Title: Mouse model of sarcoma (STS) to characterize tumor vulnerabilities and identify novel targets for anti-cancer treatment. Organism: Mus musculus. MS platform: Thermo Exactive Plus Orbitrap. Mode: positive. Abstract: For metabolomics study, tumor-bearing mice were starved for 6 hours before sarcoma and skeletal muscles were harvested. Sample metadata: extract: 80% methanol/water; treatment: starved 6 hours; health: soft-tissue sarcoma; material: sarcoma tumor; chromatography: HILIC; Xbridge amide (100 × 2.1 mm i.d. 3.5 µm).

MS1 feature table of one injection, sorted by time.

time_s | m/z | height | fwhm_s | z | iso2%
134 | 539.385 | 1.1e5 | 11 | - | -
134 | 124.052 | 1.1e5 | 7 | - | -
134 | 311.295 | 9.2e4 | 12 | - | -
134 | 96.044 | 3.6e4 | 31 | - | -
134 | 384.324 | 3.2e4 | 10 | - | -
134 | 185.129 | 2.5e4 | 10 | - | -
134 | 166.036 | 2.3e4 | 8 | - | -
134 | 774.659 | 2.3e4 | 6 | - | -
136 | 611.609 | 1.9e5 | 7 | 1 | -
136 | 565.567 | 1.7e5 | 11 | 1 | -
136 | 82.079 | 1.3e5 | 14 | - | -
136 | 591.583 | 1.1e5 | 11 | 1 | -
136 | 426.337 | 7.9e4 | 11 | - | -
136 | 450.369 | 6.5e4 | 6 | - | -
136 | 407.400 | 5.3e4 | 12 | - | -
136 | 121.040 | 5.3e4 | 17 | - | -
136 | 470.432 | 4.0e4 | 11 | - | -
136 | 82.330 | 3.6e4 | 10 | - | -
136 | 317.305 | 3.4e4 | 10 | - | -
136 | 678.620 | 3.4e4 | 7 | - | -
137 | 369.348 | 2.2e5 | 15 | 1 | -
137 | 567.583 | 1.6e5 | 8 | 1 | -
137 | 637.625 | 1.3e5 | 8 | 1 | -
137 | 351.233 | 1.0e5 | 10 | 2 | -
137 | 293.284 | 8.3e4 | 11 | - | -
137 | 71.073 | 3.3e4 | 8 | - | -
137 | 118.123 | 3.2e4 | 24 | - | -
137 | 324.327 | 2.9e4 | 22 | - | -
137 | 193.139 | 2.3e4 | 6 | - | -
138 | 593.599 | 2.7e5 | 9 | 1 | -
138 | 336.326 | 2.5e5 | 17 | 1 | -
138 | 123.052 | 4.8e4 | 10 | - | -
139 | 496.379 | 3.3e5 | 11 | 1 | -
139 | 86.096 | 3.0e5 | 22 | - | -
139 | 619.614 | 1.3e5 | 9 | 1 | -
139 | 355.369 | 1.1e5 | 11 | 1 | -
139 | 332.293 | 1.0e5 | 11 | - | -
139 | 628.195 | 1.0e5 | 12 | 1 | 37
139 | 343.321 | 6.7e4 | 9 | - | -
139 | 135.003 | 4.9e4 | 11 | - | -
139 | 104.992 | 4.5e4 | 7 | - | -
139 | 351.578 | 4.1e4 | 7 | - | -
139 | 279.094 | 4.0e4 | 20 | - | -
139 | 360.347 | 3.8e4 | 10 | - | -
139 | 77.576 | 2.7e4 | 7 | - | -
139 | 781.460 | 2.2e4 | 12 | - | -
140 | 399.359 | 8.1e4 | 19 | - | -
140 | 693.489 | 5.8e4 | 15 | 1 | -
140 | 381.298 | 4.7e4 | 9 | - | -
140 | 178.112 | 2.8e4 | 11 | - | -
140 | 717.490 | 2.6e4 | 13 | - | -
142 | 362.306 | 3.7e5 | 11 | 1 | -
142 | 292.193 | 3.2e5 | 5 | - | -
142 | 298.311 | 3.1e5 | 10 | 1 | -
142 | 386.342 | 2.4e5 | 13 | - | -
142 | 292.443 | 2.2e5 | 4 | - | -
142 | 389.254 | 2.1e5 | 10 | 3 | -
142 | 249.191 | 1.4e5 | 5 | - | -
142 | 256.851 | 9.4e4 | 7 | - | -
142 | 342.337 | 8.7e4 | 10 | - | -
142 | 263.935 | 8.4e4 | 4 | - | -
142 | 433.379 | 7.9e4 | 13 | 1 | -
142 | 369.300 | 7.7e4 | 12 | - | -
142 | 263.685 | 7.4e4 | 5 | - | -
142 | 484.379 | 6.7e4 | 11 | - | -
142 | 451.390 | 6.2e4 | 12 | - | -
142 | 395.363 | 5.2e4 | 13 | - | -
142 | 148.043 | 4.9e4 | 23 | - | -
142 | 267.268 | 4.5e4 | 11 | - | -
142 | 383.399 | 4.3e4 | 8 | - | -
142 | 168.033 | 4.0e4 | 25 | - | -
142 | 665.657 | 3.5e4 | 5 | - | -
142 | 220.025 | 2.9e4 | 10 | - | -
142 | 521.373 | 2.6e4 | 7 | - | -
143 | 403.342 | 3.6e5 | 7 | 1 | -
143 | 338.051 | 3.4e5 | 19 | - | -
143 | 104.107 | 3.0e5 | 19 | - | -
143 | 340.048 | 2.8e5 | 19 | - | -
143 | 198.043 | 2.5e5 | 29 | - | -
143 | 126.022 | 2.5e5 | 44 | - | -
143 | 376.342 | 2.4e5 | 10 | 1 | -
143 | 341.305 | 2.3e5 | 9 | 1 | -
143 | 336.053 | 1.6e5 | 19 | - | -
143 | 137.046 | 1.5e5 | 19 | - | -
143 | 179.041 | 1.3e5 | 19 | - | -
143 | 385.331 | 9.6e4 | 7 | - | -
143 | 320.237 | 9.1e4 | 13 | - | -
143 | 393.051 | 8.8e4 | 19 | - | -
143 | 272.688 | 8.7e4 | 8 | 2 | -
143 | 215.126 | 7.3e4 | 19 | - | -
143 | 318.222 | 6.3e4 | 13 | - | -
143 | 283.050 | 4.9e4 | 19 | - | -
143 | 294.222 | 4.8e4 | 11 | - | -
143 | 348.266 | 4.1e4 | 7 | - | -
143 | 697.366 | 4.0e4 | 23 | - | -
143 | 552.061 | 3.7e4 | 18 | - | -
143 | 647.646 | 3.3e4 | 5 | - | -
143 | 169.134 | 3.1e4 | 23 | - | -
143 | 301.142 | 2.7e4 | 16 | - | -
143 | 163.133 | 2.7e4 | 16 | - | -
143 | 753.429 | 2.3e4 | 10 | - | -
143 | 182.048 | 2.1e4 | 16 | - | -
143 | 112.087 | 2.0e4 | 16 | - | -
143 | 155.011 | 2.0e4 | 19 | - | -
144 | 193.131 | 3.7e5 | 16 | 1 | -
144 | 221.163 | 1.8e5 | 17 | - | -
144 | 170.072 | 1.4e5 | 26 | - | -
144 | 185.115 | 1.4e5 | 14 | - | -
144 | 177.044 | 1.2e5 | 19 | - | -
144 | 342.044 | 1.1e5 | 19 | - | -
144 | 413.266 | 1.1e5 | 18 | - | -
144 | 158.097 | 8.3e4 | 12 | - | -
144 | 336.231 | 8.3e4 | 18 | - | -
144 | 329.230 | 7.1e4 | 20 | - | -
144 | 500.395 | 6.8e4 | 10 | - | -
144 | 366.277 | 6.6e4 | 17 | - | -
144 | 719.059 | 6.4e4 | 23 | - | -
144 | 257.136 | 5.9e4 | 18 | - | -
144 | 533.351 | 5.7e4 | 10 | - | -
144 | 304.228 | 5.3e4 | 14 | - | -
144 | 84.081 | 4.5e4 | 16 | - | -
144 | 157.084 | 4.4e4 | 16 | - | -
144 | 221.020 | 4.0e4 | 16 | - | -
144 | 389.057 | 4.0e4 | 17 | - | -
144 | 725.397 | 3.5e4 | 31 | - | -
144 | 391.779 | 3.3e4 | 6 | - | -
144 | 343.210 | 3.2e4 | 20 | - | -
144 | 250.215 | 2.9e4 | 6 | - | -
144 | 108.081 | 2.8e4 | 10 | - | -
144 | 204.087 | 2.5e4 | 12 | - | -
144 | 304.743 | 2.5e4 | 14 | - | -
144 | 315.178 | 2.4e4 | 16 | - | -
144 | 85.076 | 2.3e4 | 20 | - | -
145 | 387.345 | 7.7e4 | 12 | - | -
145 | 474.379 | 2.8e4 | 6 | - | -
145 | 721.056 | 2.1e4 | 14 | - | -
146 | 583.378 | 1.9e5 | 16 | 2 | -
146 | 71.084 | 1.0e5 | 6 | - | -
146 | 385.347 | 3.5e4 | 5 | - | -
146 | 712.069 | 3.3e4 | 20 | - | -
146 | 441.370 | 3.1e4 | 10 | - | -
148 | 715.064 | 2.7e5 | 18 | - | -
148 | 397.379 | 1.8e5 | 10 | 1 | -
148 | 401.342 | 1.1e5 | 12 | 1 | -
148 | 391.053 | 9.4e4 | 18 | - | -
148 | 442.059 | 6.5e4 | 17 | - | -
148 | 708.650 | 5.6e4 | 7 | - | -
148 | 497.374 | 5.2e4 | 7 | - | -
148 | 395.048 | 4.7e4 | 20 | - | -
148 | 367.337 | 3.1e4 | 6 | - | -
148 | 387.310 | 2.8e4 | 6 | - | -
148 | 502.369 | 2.8e4 | 7 | - | -
149 | 96.922 | 3.2e5 | 14 | - | -
149 | 74.071 | 1.9e5 | 28 | - | -
149 | 720.554 | 4.8e4 | 12 | - | -
149 | 139.915 | 4.0e4 | 14 | - | -
149 | 251.126 | 3.4e4 | 19 | - | -
149 | 767.562 | 3.2e4 | 8 | - | -
149 | 175.002 | 3.1e4 | 12 | - | -
149 | 170.855 | 3.0e4 | 8 | - | -
149 | 746.569 | 2.9e4 | 13 | - | -
149 | 734.665 | 2.7e4 | 8 | - | -
150 | 144.982 | 3.9e5 | 18 | - | -
150 | 526.362 | 3.4e5 | 8 | 2 | -
150 | 391.285 | 3.2e5 | 16 | 1 | -
150 | 621.311 | 2.5e5 | 11 | 1 | -
150 | 114.893 | 2.4e5 | 18 | - | -
150 | 638.338 | 2.2e5 | 11 | 1 | -
150 | 398.242 | 2.2e5 | 18 | 1 | -
150 | 414.215 | 1.9e5 | 19 | 1 | -
150 | 146.981 | 1.9e5 | 17 | - | -
150 | 80.948 | 1.8e5 | 14 | - | -
150 | 446.054 | 1.8e5 | 18 | - | -
150 | 98.919 | 1.1e5 | 13 | - | -
150 | 497.060 | 9.5e4 | 17 | - | -
150 | 334.214 | 6.7e4 | 17 | - | -
150 | 666.369 | 6.0e4 | 11 | - | -
150 | 437.302 | 5.4e4 | 16 | - | -
150 | 209.105 | 4.7e4 | 19 | - | -
150 | 351.578 | 4.5e4 | 7 | - | -
150 | 116.891 | 4.2e4 | 16 | - | -
150 | 414.270 | 3.6e4 | 13 | - | -
150 | 172.852 | 3.5e4 | 5 | - | -
150 | 259.176 | 3.5e4 | 12 | - | -
150 | 371.085 | 3.4e4 | 11 | - | -
150 | 102.128 | 3.0e4 | 16 | - | -
150 | 376.298 | 2.8e4 | 13 | - | -
150 | 614.405 | 2.7e4 | 9 | - | -
150 | 335.126 | 2.7e4 | 18 | - | -
150 | 244.787 | 2.5e4 | 10 | - | -
150 | 235.142 | 2.3e4 | 10 | - | -
151 | 763.606 | 4.7e5 | 12 | 1 | -
151 | 71.085 | 2.9e5 | 12 | 1 | -
151 | 71.084 | 2.5e5 | 14 | 1 | -
151 | 430.285 | 2.5e5 | 8 | 1 | -
151 | 92.828 | 1.9e5 | 14 | - | -
151 | 717.061 | 1.7e5 | 18 | - | -
151 | 103.956 | 1.1e5 | 17 | - | -
151 | 758.651 | 1.1e5 | 12 | 1 | -
151 | 285.047 | 7.8e4 | 20 | - | -
151 | 93.079 | 5.7e4 | 14 | - | -
151 | 540.426 | 5.1e4 | 13 | - | -
151 | 105.954 | 4.3e4 | 14 | - | -
151 | 554.057 | 4.3e4 | 9 | - | -
151 | 371.553 | 4.1e4 | 13 | - | -
151 | 120.045 | 4.1e4 | 12 | - | -
151 | 97.084 | 3.8e4 | 12 | - | -
151 | 197.165 | 3.0e4 | 23 | - | -
152 | 359.241 | 4.1e5 | 18 | 1 | -
152 | 375.214 | 3.8e5 | 18 | 1 | 9
152 | 155.154 | 3.7e5 | 24 | 1 | -
152 | 429.241 | 2.3e5 | 18 | 1 | -
152 | 137.071 | 2.0e5 | 12 | - | -
152 | 102.063 | 1.9e5 | 12 | - | -
152 | 285.204 | 1.1e5 | 17 | - | -
152 | 354.285 | 1.1e5 | 25 | - | -
152 | 301.178 | 1.0e5 | 13 | - | -
152 | 457.278 | 8.9e4 | 20 | 1 | -
152 | 473.251 | 8.3e4 | 13 | - | -
152 | 183.186 | 8.2e4 | 12 | - | -
152 | 451.256 | 7.7e4 | 11 | - | -
152 | 351.100 | 6.7e4 | 21 | - | -
152 | 318.240 | 6.2e4 | 9 | - | -
152 | 273.168 | 6.2e4 | 8 | - | -
152 | 237.137 | 5.8e4 | 16 | - | -
152 | 345.204 | 5.5e4 | 20 | - | -
152 | 121.966 | 5.1e4 | 19 | - | -
152 | 470.317 | 4.6e4 | 7 | - | -
152 | 181.038 | 4.4e4 | 18 | - | -
152 | 173.079 | 4.2e4 | 6 | - | -
152 | 271.188 | 4.1e4 | 16 | - | -
152 | 450.047 | 4.1e4 | 19 | - | -
152 | 469.228 | 3.8e4 | 11 | - | -
152 | 102.055 | 3.5e4 | 14 | - | -
152 | 302.746 | 3.2e4 | 7 | - | -
152 | 182.191 | 3.1e4 | 7 | - | -
152 | 113.132 | 3.0e4 | 5 | - | -
152 | 223.169 | 2.9e4 | 8 | - | -
152 | 427.311 | 2.8e4 | 7 | - | -
152 | 449.324 | 2.8e4 | 19 | - | -
152 | 92.954 | 2.5e4 | 8 | - | -
152 | 267.181 | 2.5e4 | 8 | - | -
152 | 408.368 | 2.4e4 | 6 | - | -
154 | 152.022 | 4.5e4 | 12 | - | -
154 | 707.076 | 3.7e4 | 14 | - | -
154 | 473.318 | 3.2e4 | 12 | - | -
154 | 452.322 | 3.1e4 | 13 | - | -
154 | 201.089 | 2.1e4 | 10 | - | -
155 | 371.347 | 2.1e5 | 13 | 1 | -
155 | 388.368 | 9.6e4 | 12 | - | -
155 | 447.347 | 9.1e4 | 16 | - | -
155 | 501.055 | 7.9e4 | 16 | - | -
155 | 551.062 | 2.6e4 | 5 | - | -
155 | 388.376 | 2.5e4 | 5 | - | -
156 | 713.067 | 3.6e5 | 18 | 1 | -
156 | 711.070 | 3.0e5 | 18 | - | -
156 | 444.057 | 1.7e5 | 17 | - | -
156 | 709.073 | 1.4e5 | 18 | - | -
156 | 449.266 | 1.4e5 | 10 | 1 | -
156 | 467.231 | 1.2e5 | 12 | - | -
156 | 499.058 | 1.1e5 | 17 | - | -
156 | 448.051 | 1.1e5 | 18 | - | -
156 | 454.369 | 1.1e5 | 8 | 1 | -
156 | 320.296 | 7.9e4 | 8 | - | -
156 | 458.384 | 6.0e4 | 16 | - | -
156 | 371.368 | 5.9e4 | 11 | - | -
156 | 287.044 | 5.7e4 | 19 | - | -
156 | 334.253 | 5.5e4 | 17 | - | -
156 | 203.082 | 5.3e4 | 8 | - | -
156 | 765.613 | 5.1e4 | 11 | - | -
156 | 371.389 | 4.9e4 | 12 | - | -
156 | 663.454 | 4.7e4 | 59 | - | -
156 | 503.051 | 4.4e4 | 16 | - | -
156 | 444.404 | 4.3e4 | 12 | - | -
156 | 371.402 | 4.1e4 | 11 | - | -
156 | 352.358 | 4.0e4 | 14 | - | -
156 | 495.064 | 3.5e4 | 12 | - | -
156 | 132.045 | 3.5e4 | 11 | - | -
156 | 498.463 | 3.5e4 | 8 | - | -
156 | 436.400 | 3.2e4 | 5 | - | -
156 | 658.067 | 2.4e4 | 9 | - | -
156 | 779.579 | 2.3e4 | 6 | - | -
157 | 445.636 | 1.7e5 | 17 | 3 | -
157 | 409.379 | 1.3e5 | 13 | 1 | -
157 | 568.458 | 5.9e4 | 7 | - | -
157 | 157.076 | 3.6e4 | 13 | - | -
157 | 371.249 | 3.1e4 | 5 | - | -
157 | 423.251 | 2.6e4 | 6 | - | -
158 | 191.082 | 3.5e5 | 6 | - | -
158 | 577.519 | 3.5e5 | 6 | 1 | -
158 | 766.559 | 2.5e5 | 5 | 1 | -
158 | 130.065 | 1.8e5 | 21 | - | -
158 | 174.079 | 1.1e5 | 5 | - | -
158 | 667.952 | 9.1e4 | 7 | 2 | -
158 | 148.040 | 7.2e4 | 6 | - | -
158 | 412.379 | 3.5e4 | 15 | - | -
160 | 108.056 | 5.1e5 | 4 | - | -
160 | 758.569 | 2.8e5 | 7 | 1 | -
160 | 134.064 | 2.2e5 | 6 | - | -
160 | 165.114 | 1.7e5 | 6 | - | -
160 | 173.071 | 1.3e5 | 5 | - | -
160 | 603.535 | 1.0e5 | 8 | 1 | -
160 | 83.060 | 7.4e4 | 6 | - | -
160 | 784.583 | 6.6e4 | 11 | - | -
160 | 94.065 | 6.3e4 | 23 | - | -
160 | 764.639 | 5.9e4 | 5 | - | -
160 | 816.574 | 5.5e4 | 5 | - | -
160 | 738.624 | 5.4e4 | 5 | - | -
160 | 664.455 | 5.2e4 | 9 | - | -
160 | 158.118 | 4.6e4 | 4 | - | -
160 | 211.133 | 3.5e4 | 6 | - | -
160 | 158.060 | 3.5e4 | 10 | - | -
160 | 251.165 | 3.2e4 | 6 | - | -
161 | 414.358 | 4.0e5 | 5 | 1 | -
161 | 253.165 | 3.9e5 | 5 | - | -
161 | 175.087 | 3.4e5 | 8 | - | -
161 | 650.439 | 3.3e5 | 6 | - | -
161 | 203.122 | 3.3e5 | 6 | - | -
161 | 145.097 | 3.2e5 | 5 | - | -
161 | 412.342 | 3.1e5 | 5 | - | -
161 | 97.040 | 3.0e5 | 5 | - | -
161 | 351.244 | 2.9e5 | 5 | 3 | -
161 | 446.327 | 2.8e5 | 3 | - | -
161 | 472.342 | 2.4e5 | 5 | - | -
161 | 314.218 | 2.3e5 | 5 | - | -
161 | 120.045 | 2.3e5 | 5 | - | -
161 | 215.139 | 2.3e5 | 4 | - | -
161 | 760.585 | 2.2e5 | 7 | 1 | -
161 | 790.560 | 2.1e5 | 7 | 1 | -
161 | 538.351 | 2.0e5 | 5 | - | -
161 | 788.617 | 2.0e5 | 7 | 1 | -
161 | 102.055 | 1.7e5 | 6 | - | -
161 | 267.180 | 1.7e5 | 5 | - | -
161 | 328.233 | 1.7e5 | 8 | - | -
161 | 221.092 | 1.6e5 | 5 | - | -
161 | 85.026 | 1.4e5 | 5 | - | -
161 | 148.043 | 1.3e5 | 30 | - | -
161 | 230.140 | 1.2e5 | 6 | - | -
161 | 782.569 | 1.1e5 | 7 | 1 | -
161 | 786.601 | 1.1e5 | 6 | - | -
161 | 678.469 | 1.0e5 | 5 | - | -
161 | 562.351 | 1.0e5 | 3 | - | -
161 | 372.260 | 1.0e5 | 4 | - | -
161 | 224.077 | 9.8e4 | 7 | - | -
161 | 554.288 | 9.6e4 | 5 | - | -
161 | 636.423 | 9.1e4 | 6 | - | -
161 | 270.191 | 8.8e4 | 4 | - | -
161 | 599.504 | 8.7e4 | 6 | 1 | -
161 | 107.049 | 8.6e4 | 5 | - | -
161 | 86.060 | 7.9e4 | 5 | - | -
161 | 480.406 | 7.4e4 | 3 | - | -
161 | 806.566 | 6.9e4 | 7 | - | -
161 | 81.045 | 6.8e4 | 3 | - | -
161 | 734.568 | 6.7e4 | 5 | - | -
161 | 167.107 | 5.8e4 | 9 | - | -
161 | 500.374 | 5.4e4 | 3 | - | -
161 | 183.102 | 5.3e4 | 12 | - | -
161 | 93.070 | 5.0e4 | 8 | - | -
161 | 95.086 | 4.7e4 | 12 | - | -
161 | 634.407 | 4.6e4 | 5 | - | -
161 | 189.058 | 4.5e4 | 3 | - | -
161 | 601.518 | 4.4e4 | 5 | - | -
161 | 145.076 | 4.4e4 | 12 | - | -
161 | 660.423 | 4.3e4 | 5 | - | -
161 | 109.101 | 4.3e4 | 7 | - | -
161 | 119.086 | 3.9e4 | 7 | - | -
161 | 109.065 | 2.5e4 | 7 | - | -
162 | 72.045 | 4.9e5 | 5 | - | -
162 | 485.359 | 4.3e5 | 8 | 1 | -
162 | 887.565 | 3.8e5 | 7 | 1 | 15
162 | 85.027 | 2.9e5 | 5 | - | -
162 | 580.361 | 2.8e5 | 11 | 1 | -
162 | 625.519 | 2.4e5 | 6 | 1 | -
162 | 96.044 | 2.2e5 | 7 | - | -
162 | 788.544 | 1.8e5 | 7 | 1 | -
162 | 334.730 | 1.8e5 | 7 | - | -
162 | 834.529 | 1.6e5 | 6 | 1 | -
162 | 622.408 | 1.4e5 | 6 | 1 | -
162 | 342.243 | 1.3e5 | 3 | - | -
162 | 676.418 | 1.3e5 | 5 | - | -
162 | 85.029 | 1.2e5 | 6 | - | -
162 | 284.207 | 1.1e5 | 7 | - | -
162 | 91.054 | 1.1e5 | 7 | - | -
162 | 420.311 | 1.1e5 | 5 | - | -
162 | 651.535 | 1.0e5 | 7 | - | -
162 | 814.558 | 9.5e4 | 7 | - | -
162 | 885.548 | 9.2e4 | 6 | 1 | -
162 | 876.558 | 8.9e4 | 5 | - | -
162 | 620.392 | 8.4e4 | 6 | - | -
162 | 652.538 | 8.1e4 | 5 | - | -
162 | 606.377 | 7.1e4 | 7 | - | -
162 | 442.389 | 6.4e4 | 5 | - | -
162 | 203.139 | 6.0e4 | 8 | - | -
163 | 493.364 | 4.0e5 | 6 | 1 | -
163 | 386.327 | 3.0e5 | 6 | - | -
163 | 79.041 | 2.6e5 | 6 | - | -
163 | 812.543 | 1.5e5 | 6 | 1 | -
163 | 132.077 | 1.4e5 | 15 | - | -
163 | 808.512 | 1.3e5 | 6 | - | -
163 | 813.685 | 1.2e5 | 7 | 1 | -
